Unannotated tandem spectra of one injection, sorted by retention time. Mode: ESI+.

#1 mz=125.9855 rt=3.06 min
107.567  174, 120.152  147
122.964  999, 122.971  192

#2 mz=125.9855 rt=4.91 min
100.436  999, 101.736  467
110.631  641, 116.909  581
122.697  497

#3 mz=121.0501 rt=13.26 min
107.059  27, 107.074  23
107.081  9, 111.938  13
121.052  999

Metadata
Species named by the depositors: Environmental
Acquired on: Agilent 6545 LC/Q-TOF
Treatment: clofazimine
Material: ex vivo human gut microbiome community
Study: Drug metabolism by the human gut microbiome
Tags: Human microbiome, drug metabolism
